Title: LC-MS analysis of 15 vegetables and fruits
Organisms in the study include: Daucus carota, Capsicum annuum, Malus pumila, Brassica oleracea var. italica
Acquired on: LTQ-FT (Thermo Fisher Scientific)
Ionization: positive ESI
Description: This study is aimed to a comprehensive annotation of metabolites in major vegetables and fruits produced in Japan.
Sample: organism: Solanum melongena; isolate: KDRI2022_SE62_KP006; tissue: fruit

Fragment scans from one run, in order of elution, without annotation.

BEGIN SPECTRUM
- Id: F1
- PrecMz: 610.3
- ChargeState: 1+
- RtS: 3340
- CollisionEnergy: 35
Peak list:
222.1|38,
303.1|7,
360.2|100,
361.2|7,
373.4|8,
374.3|13,
391.2|11,
466.3|4,
473.4|6,
474.3|6,
475.2|6,
523.4|3,
593.4|9,
594.4|46,
595.4|42,
596.4|3
END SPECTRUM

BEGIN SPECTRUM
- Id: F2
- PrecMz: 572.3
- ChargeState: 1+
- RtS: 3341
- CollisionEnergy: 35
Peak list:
213.2|3,
230.2|4,
230.9|38,
232.0|23,
249.0|6,
340.2|4,
356.9|19,
358.1|35,
374.1|9,
375.0|100,
376.0|67,
392.9|21,
394.0|17,
410.8|9,
411.7|5,
541.2|3,
550.7|6,
554.5|13,
555.4|14,
556.4|4,
564.1|6,
564.9|4
END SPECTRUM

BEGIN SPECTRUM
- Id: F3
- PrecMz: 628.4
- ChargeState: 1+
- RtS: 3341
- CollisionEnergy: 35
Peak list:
610.4|100
END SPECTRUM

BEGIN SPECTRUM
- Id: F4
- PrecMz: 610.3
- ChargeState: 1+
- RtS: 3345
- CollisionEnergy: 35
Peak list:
360.2|15,
430.3|6,
471.2|5,
472.3|6,
473.3|19,
521.3|26,
522.3|14,
523.4|4,
524.2|6,
535.3|9,
538.7|3,
539.4|16,
592.4|86,
593.4|100,
594.3|13
END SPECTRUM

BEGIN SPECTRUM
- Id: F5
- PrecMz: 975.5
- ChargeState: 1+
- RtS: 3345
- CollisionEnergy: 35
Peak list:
312.2|29,
375.0|15,
381.9|17,
384.3|34,
469.4|26,
550.3|26,
621.8|47,
647.5|39,
648.3|20,
668.3|24,
672.1|53,
683.3|40,
684.4|29,
727.5|28,
747.8|44,
771.4|14,
783.3|37,
790.6|51,
802.5|21,
803.4|22,
812.7|29,
813.7|54,
865.1|17,
877.9|33,
894.6|28,
931.4|46,
956.5|43,
957.4|100
END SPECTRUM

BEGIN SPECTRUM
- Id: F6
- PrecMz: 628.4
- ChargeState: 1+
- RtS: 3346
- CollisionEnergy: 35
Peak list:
610.4|100
END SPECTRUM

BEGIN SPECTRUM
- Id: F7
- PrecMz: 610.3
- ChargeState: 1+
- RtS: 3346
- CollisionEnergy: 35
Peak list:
222.1|9,
303.2|5,
360.2|27,
361.3|7,
374.3|3,
430.4|4,
431.4|4,
465.1|4,
471.3|3,
473.3|10,
474.4|8,
521.3|16,
522.3|19,
523.3|8,
525.2|4,
535.3|5,
536.4|6,
539.4|9,
540.3|9,
592.4|35,
593.4|100,
594.4|78,
595.4|9
END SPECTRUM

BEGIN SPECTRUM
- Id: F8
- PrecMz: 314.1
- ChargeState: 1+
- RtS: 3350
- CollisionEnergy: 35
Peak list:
145.0|7,
146.9|5,
176.9|100
END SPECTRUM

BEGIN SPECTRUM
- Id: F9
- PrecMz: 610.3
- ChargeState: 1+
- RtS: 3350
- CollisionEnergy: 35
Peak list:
360.3|15,
430.4|6,
471.3|8,
472.3|9,
473.3|10,
521.3|24,
522.3|13,
535.3|8,
539.3|15,
592.4|84,
593.3|100,
594.5|10
END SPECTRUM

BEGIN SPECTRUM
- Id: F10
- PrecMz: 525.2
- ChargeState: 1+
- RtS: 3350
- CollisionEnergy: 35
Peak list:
184.7|14,
189.3|15,
195.0|22,
251.2|22,
257.0|21,
265.3|23,
277.1|16,
283.2|35,
285.2|19,
290.3|19,
300.9|20,
332.8|86,
351.3|20,
353.2|29,
378.3|20,
379.3|45,
388.2|27,
401.1|14,
402.6|18,
429.2|20,
451.6|20,
476.9|23,
489.6|18,
496.3|23,
506.6|100,
507.4|91,
508.2|18,
515.6|22
END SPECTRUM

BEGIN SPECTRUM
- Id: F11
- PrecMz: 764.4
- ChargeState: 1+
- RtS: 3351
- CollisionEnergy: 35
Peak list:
494.4|4,
512.3|100,
513.3|13,
746.5|12,
747.5|10
END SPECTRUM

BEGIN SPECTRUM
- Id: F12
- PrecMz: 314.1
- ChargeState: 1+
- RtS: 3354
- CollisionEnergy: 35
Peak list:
145.0|7,
147.0|4,
176.9|100
END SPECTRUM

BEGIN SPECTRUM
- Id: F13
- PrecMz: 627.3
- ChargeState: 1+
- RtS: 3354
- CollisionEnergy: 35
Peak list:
177.0|4,
314.2|100,
374.5|3,
594.4|9,
595.4|3,
608.5|10,
609.3|13,
618.0|5
END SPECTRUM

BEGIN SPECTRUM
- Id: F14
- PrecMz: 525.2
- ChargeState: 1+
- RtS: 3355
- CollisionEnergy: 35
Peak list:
183.9|10,
215.0|15,
275.2|12,
277.5|11,
283.1|35,
301.0|13,
321.1|13,
333.3|19,
339.5|8,
379.1|16,
411.3|11,
419.3|10,
447.1|18,
451.8|8,
453.2|21,
465.0|10,
478.9|16,
481.2|49,
488.0|15,
489.0|12,
489.9|9,
492.3|10,
500.2|18,
506.3|26,
507.4|100,
509.0|15,
516.0|47,
516.7|14
END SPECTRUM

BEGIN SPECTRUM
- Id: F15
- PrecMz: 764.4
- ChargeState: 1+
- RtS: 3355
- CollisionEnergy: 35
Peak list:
512.3|100,
513.3|22,
526.3|5,
543.3|15,
583.4|3,
695.4|3,
745.6|4,
746.5|16,
747.4|18
END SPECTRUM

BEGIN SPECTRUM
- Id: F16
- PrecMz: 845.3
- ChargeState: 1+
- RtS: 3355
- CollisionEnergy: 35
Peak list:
432.6|22,
465.3|18,
518.3|31,
539.5|17,
584.3|20,
618.1|17,
619.2|20,
624.9|24,
652.4|16,
658.3|25,
669.3|17,
670.4|22,
671.2|21,
682.3|72,
749.0|16,
755.0|22,
764.1|77,
772.4|41,
796.1|21,
798.5|18,
799.3|18,
801.0|19,
812.6|41,
813.7|18,
819.1|28,
826.6|100,
827.4|78,
831.8|35
END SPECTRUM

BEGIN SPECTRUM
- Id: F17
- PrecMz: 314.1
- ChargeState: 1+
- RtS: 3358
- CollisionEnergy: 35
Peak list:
144.9|7,
146.9|4,
176.9|100
END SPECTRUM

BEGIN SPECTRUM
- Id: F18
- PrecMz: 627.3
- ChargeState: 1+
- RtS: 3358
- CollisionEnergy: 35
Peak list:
314.1|100,
594.3|5,
608.6|7,
609.4|8
END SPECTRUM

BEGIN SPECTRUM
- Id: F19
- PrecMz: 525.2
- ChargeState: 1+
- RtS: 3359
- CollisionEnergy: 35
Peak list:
157.0|9,
184.1|11,
281.1|18,
282.2|6,
283.1|10,
284.2|7,
285.2|15,
315.3|14,
319.4|6,
332.8|13,
340.3|11,
353.2|7,
372.1|5,
395.4|7,
397.2|20,
424.1|12,
429.4|6,
446.5|9,
451.7|12,
454.4|9,
472.6|7,
481.3|31,
489.0|29,
492.7|8,
507.0|100,
507.8|18,
516.1|14,
516.7|11
END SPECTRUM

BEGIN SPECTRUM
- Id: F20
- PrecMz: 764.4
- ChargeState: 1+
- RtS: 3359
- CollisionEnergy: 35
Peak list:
222.1|10,
293.2|7,
310.1|4,
436.4|3,
437.4|7,
494.4|3,
507.4|7,
508.4|6,
512.3|100,
513.3|35,
514.3|6,
525.5|10,
526.5|32,
529.3|4,
543.4|72,
544.5|5,
553.3|3,
582.7|5,
583.5|5,
584.4|6,
600.5|8,
601.5|8,
695.5|4,
746.0|14,
746.6|41,
747.5|40
END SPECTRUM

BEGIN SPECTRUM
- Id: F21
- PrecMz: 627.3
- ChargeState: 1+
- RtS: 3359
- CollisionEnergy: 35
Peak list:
610.4|100
END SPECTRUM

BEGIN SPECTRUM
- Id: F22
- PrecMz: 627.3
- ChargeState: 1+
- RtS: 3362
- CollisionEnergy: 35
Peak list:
177.1|4,
314.1|100,
608.3|10,
609.3|13,
618.0|3
END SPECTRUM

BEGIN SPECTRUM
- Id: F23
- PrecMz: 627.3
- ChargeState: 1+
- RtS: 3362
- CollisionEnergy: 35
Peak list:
610.4|100
END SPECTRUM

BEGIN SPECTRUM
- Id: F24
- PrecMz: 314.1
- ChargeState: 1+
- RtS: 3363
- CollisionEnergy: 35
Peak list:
144.9|7,
145.9|6,
177.0|97,
178.0|100
END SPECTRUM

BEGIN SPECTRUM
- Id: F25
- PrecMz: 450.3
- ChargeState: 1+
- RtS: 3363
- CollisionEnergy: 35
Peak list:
198.0|50,
216.1|100,
247.1|4,
275.2|3,
288.2|10,
293.2|72,
337.1|4,
432.4|37
END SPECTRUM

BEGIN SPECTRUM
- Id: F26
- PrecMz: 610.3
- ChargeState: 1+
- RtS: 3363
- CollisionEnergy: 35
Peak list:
222.1|68,
293.3|4,
303.0|10,
360.2|100,
361.3|7,
373.5|13,
374.4|17,
391.3|19,
430.4|6,
473.3|10,
522.3|7,
523.4|5,
524.4|4,
536.3|5,
537.3|3,
541.5|3,
593.4|23,
594.4|90,
595.4|76,
596.5|5
END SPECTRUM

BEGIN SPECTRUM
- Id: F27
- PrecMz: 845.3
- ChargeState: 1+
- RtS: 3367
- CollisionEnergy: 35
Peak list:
376.6|11,
433.1|20,
496.3|13,
549.3|9,
571.1|13,
584.1|13,
593.4|10,
613.2|35,
634.0|12,
638.6|10,
653.0|47,
671.6|12,
682.3|25,
700.3|48,
706.4|17,
710.8|14,
730.3|22,
748.7|18,
755.5|24,
771.2|15,
776.3|10,
798.1|16,
808.5|16,
809.2|30,
824.6|10,
826.4|100,
827.5|36,
836.1|16
END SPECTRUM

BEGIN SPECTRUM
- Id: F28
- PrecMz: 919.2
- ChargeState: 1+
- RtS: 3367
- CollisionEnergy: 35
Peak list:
303.0|59,
465.1|22,
757.1|100
END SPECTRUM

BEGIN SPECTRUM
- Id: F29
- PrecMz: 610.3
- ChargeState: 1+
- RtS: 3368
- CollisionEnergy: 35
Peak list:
222.0|83,
293.2|6,
303.1|14,
304.1|3,
360.3|89,
361.2|8,
373.5|16,
374.3|23,
391.3|22,
430.3|4,
431.3|4,
473.2|15,
522.4|4,
523.3|5,
524.4|3,
536.5|3,
537.3|5,
539.1|5,
541.4|4,
593.4|15,
594.4|100,
595.4|94,
596.4|10
END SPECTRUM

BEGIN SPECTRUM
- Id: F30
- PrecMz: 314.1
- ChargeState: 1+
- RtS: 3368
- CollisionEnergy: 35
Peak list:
145.0|8,
145.9|6,
177.0|100,
178.0|97,
297.0|4
END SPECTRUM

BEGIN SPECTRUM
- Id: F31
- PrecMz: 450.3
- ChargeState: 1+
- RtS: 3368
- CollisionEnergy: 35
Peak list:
198.1|57,
216.1|100,
288.1|12,
293.2|51,
346.5|3,
418.0|4,
432.3|43,
433.1|3,
440.8|6,
441.5|5
END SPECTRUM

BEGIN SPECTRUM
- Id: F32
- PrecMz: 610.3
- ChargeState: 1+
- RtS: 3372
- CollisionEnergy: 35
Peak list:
220.1|3,
358.3|4,
360.2|9,
430.3|3,
471.3|5,
472.4|3,
521.3|25,
522.4|13,
535.3|12,
539.3|16,
592.4|86,
593.4|100,
594.5|14
END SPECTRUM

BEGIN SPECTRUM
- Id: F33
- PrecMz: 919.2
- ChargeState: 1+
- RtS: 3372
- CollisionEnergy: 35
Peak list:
303.1|68,
465.0|24,
757.1|100
END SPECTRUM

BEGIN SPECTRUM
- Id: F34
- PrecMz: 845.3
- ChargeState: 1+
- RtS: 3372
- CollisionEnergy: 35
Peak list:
307.2|25,
391.1|29,
392.2|23,
418.0|22,
437.5|30,
487.4|36,
536.6|46,
558.1|24,
583.4|25,
593.2|32,
625.5|32,
634.1|28,
635.0|49,
653.3|100,
671.3|22,
675.7|61,
699.4|36,
700.5|62,
704.5|44,
725.1|21,
727.5|30,
749.1|35,
780.6|25,
795.2|20,
798.4|37,
808.5|22,
826.4|43,
843.6|23
END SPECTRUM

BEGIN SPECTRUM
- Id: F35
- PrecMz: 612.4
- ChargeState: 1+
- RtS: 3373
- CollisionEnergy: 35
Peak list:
222.0|87,
293.2|6,
303.0|13,
360.3|81,
361.2|4,
362.2|3,
373.3|11,
374.2|29,
375.3|3,
391.3|26,
430.4|3,
431.4|3,
473.2|14,
522.4|7,
523.4|7,
536.2|4,
540.2|4,
593.6|19,
594.5|100,
595.4|90,
596.4|6,
603.0|5
END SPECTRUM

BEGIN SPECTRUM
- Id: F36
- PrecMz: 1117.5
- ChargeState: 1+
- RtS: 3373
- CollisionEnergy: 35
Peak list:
399.3|10,
415.7|12,
473.4|14,
512.4|21,
515.5|8,
586.6|13,
663.1|9,
712.3|14,
762.6|13,
763.3|10,
768.6|9,
780.4|14,
843.4|15,
866.1|9,
879.4|11,
883.0|20,
896.2|9,
924.4|49,
925.6|15,
936.5|15,
943.5|16,
952.7|13,
954.6|49,
955.4|24,
1035.8|11,
1098.6|100,
1099.5|60,
1100.6|21
END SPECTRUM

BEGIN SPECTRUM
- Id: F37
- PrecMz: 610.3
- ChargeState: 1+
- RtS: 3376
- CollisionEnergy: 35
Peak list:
360.4|7,
430.3|3,
471.3|5,
473.2|4,
521.4|20,
522.4|11,
535.3|11,
539.3|16,
592.4|79,
593.4|100,
594.4|13
END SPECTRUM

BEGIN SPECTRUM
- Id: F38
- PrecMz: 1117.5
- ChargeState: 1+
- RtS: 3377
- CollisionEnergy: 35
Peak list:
384.4|8,
473.2|9,
501.2|19,
556.6|8,
603.8|14,
653.0|10,
662.5|10,
748.6|14,
763.8|14,
825.5|19,
846.3|21,
865.5|8,
866.4|8,
924.5|41,
925.3|12,
954.6|39,
955.6|38,
979.5|9,
1001.2|14,
1011.5|13,
1044.6|21,
1056.7|9,
1070.6|9,
1071.6|24,
1080.5|14,
1081.4|23,
1099.2|100,
1100.6|17
END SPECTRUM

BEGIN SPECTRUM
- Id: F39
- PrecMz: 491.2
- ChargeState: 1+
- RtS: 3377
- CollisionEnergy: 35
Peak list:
229.1|38,
239.2|16,
253.0|11,
271.2|24,
281.1|28,
299.0|100,
307.0|10,
317.2|39,
341.2|13,
351.3|18,
352.3|23,
358.9|10,
378.6|16,
393.1|12,
406.3|19,
407.3|10,
417.4|16,
420.4|17,
442.8|11,
445.8|18,
447.2|37,
455.3|11,
461.4|14,
472.6|41,
473.4|42,
477.2|12,
481.8|21,
491.5|16
END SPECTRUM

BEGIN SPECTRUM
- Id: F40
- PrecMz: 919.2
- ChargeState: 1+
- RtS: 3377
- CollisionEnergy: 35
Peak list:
303.0|69,
465.0|21,
757.0|100
END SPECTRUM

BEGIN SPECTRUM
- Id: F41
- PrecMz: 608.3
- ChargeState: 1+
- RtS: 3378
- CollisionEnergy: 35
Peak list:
220.0|41,
221.1|3,
328.2|10,
333.3|20,
358.2|4,
396.1|4,
453.3|4,
470.5|9,
471.2|100,
472.3|4,
519.3|5,
590.4|55,
591.3|74,
592.4|10
END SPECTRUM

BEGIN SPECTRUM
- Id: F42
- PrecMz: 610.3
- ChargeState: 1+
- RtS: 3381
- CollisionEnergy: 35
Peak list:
220.0|3,
358.3|3,
360.3|7,
430.4|3,
471.2|9,
472.3|4,
473.4|3,
521.3|18,
522.4|14,
535.3|10,
539.4|13,
592.3|80,
593.4|100,
594.4|14
END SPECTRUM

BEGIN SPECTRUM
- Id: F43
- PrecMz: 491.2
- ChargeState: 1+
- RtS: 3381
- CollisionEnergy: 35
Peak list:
169.1|9,
255.0|18,
257.1|23,
281.3|14,
286.8|8,
291.2|23,
299.2|100,
317.2|23,
330.7|19,
351.2|9,
352.3|11,
376.2|15,
393.5|10,
398.3|11,
404.2|9,
405.2|9,
406.2|9,
445.3|13,
447.2|7,
454.6|8,
455.3|20,
459.2|8,
460.4|7,
472.7|30,
473.4|32,
474.3|26,
481.5|12,
482.4|10
END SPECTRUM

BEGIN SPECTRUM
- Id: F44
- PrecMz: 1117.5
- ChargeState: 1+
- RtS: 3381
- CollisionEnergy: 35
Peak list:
369.1|9,
372.3|11,
382.3|12,
471.1|39,
472.3|15,
473.5|11,
501.2|9,
512.4|13,
514.5|16,
584.7|8,
589.5|12,
603.1|24,
763.4|11,
866.7|12,
918.4|19,
924.4|31,
925.6|24,
954.9|18,
955.6|16,
979.3|9,
1018.8|9,
1061.6|9,
1071.4|12,
1081.7|14,
1092.3|36,
1098.4|67,
1099.5|100,
1100.5|22
END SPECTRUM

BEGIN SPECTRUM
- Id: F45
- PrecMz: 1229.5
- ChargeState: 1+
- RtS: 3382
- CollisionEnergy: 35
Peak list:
595.4|4,
611.3|11,
612.4|15,
613.3|91,
773.3|6,
774.3|14,
775.2|37,
1065.3|4,
1066.2|20,
1067.2|100
END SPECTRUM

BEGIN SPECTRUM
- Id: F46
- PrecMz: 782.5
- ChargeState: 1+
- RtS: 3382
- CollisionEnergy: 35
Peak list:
473.4|5,
530.3|100,
531.3|11,
561.4|6,
601.2|8,
763.6|9,
764.5|33,
765.5|30
END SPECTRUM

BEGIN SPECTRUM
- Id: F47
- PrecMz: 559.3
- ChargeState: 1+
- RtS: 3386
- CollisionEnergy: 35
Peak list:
192.1|7,
251.2|51,
255.2|4,
273.2|16,
283.2|4,
291.2|43,
387.0|6,
389.4|5,
391.3|6,
407.3|7,
417.3|47,
435.2|76,
453.2|100,
453.9|4,
462.7|13,
463.3|6,
481.4|4,
500.4|29,
523.4|11,
524.3|7,
541.2|96,
542.4|69,
549.6|12,
550.5|3
END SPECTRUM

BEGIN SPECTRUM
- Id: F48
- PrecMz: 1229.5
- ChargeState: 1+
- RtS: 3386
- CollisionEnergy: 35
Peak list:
595.3|5,
611.4|7,
612.4|12,
613.3|100,
757.2|3,
773.1|5,
774.2|8,
775.3|37,
1065.4|5,
1066.3|24,
1067.2|74
END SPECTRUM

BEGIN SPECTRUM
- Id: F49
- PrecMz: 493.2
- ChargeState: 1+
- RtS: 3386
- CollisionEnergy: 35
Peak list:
199.0|3,
203.1|4,
255.2|24,
259.2|3,
273.2|17,
283.2|9,
301.1|100,
319.2|11,
447.2|3,
457.2|6,
474.6|7,
475.3|12
END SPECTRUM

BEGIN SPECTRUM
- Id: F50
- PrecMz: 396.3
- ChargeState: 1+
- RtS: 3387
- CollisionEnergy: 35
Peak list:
237.2|7,
275.2|10,
293.2|100,
378.2|32,
379.3|3
END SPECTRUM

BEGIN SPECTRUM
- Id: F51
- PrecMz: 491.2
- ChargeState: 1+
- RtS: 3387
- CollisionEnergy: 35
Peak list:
156.1|7,
189.1|10,
227.2|8,
228.1|18,
243.2|26,
257.0|22,
259.0|21,
260.2|8,
266.9|12,
271.1|16,
281.1|21,
299.2|91,
317.2|50,
319.0|8,
343.2|16,
404.5|36,
437.2|10,
444.9|21,
448.0|9,
449.7|7,
456.0|7,
459.2|11,
460.5|9,
463.2|7,
469.6|8,
473.0|100,
473.7|8,
482.4|26
END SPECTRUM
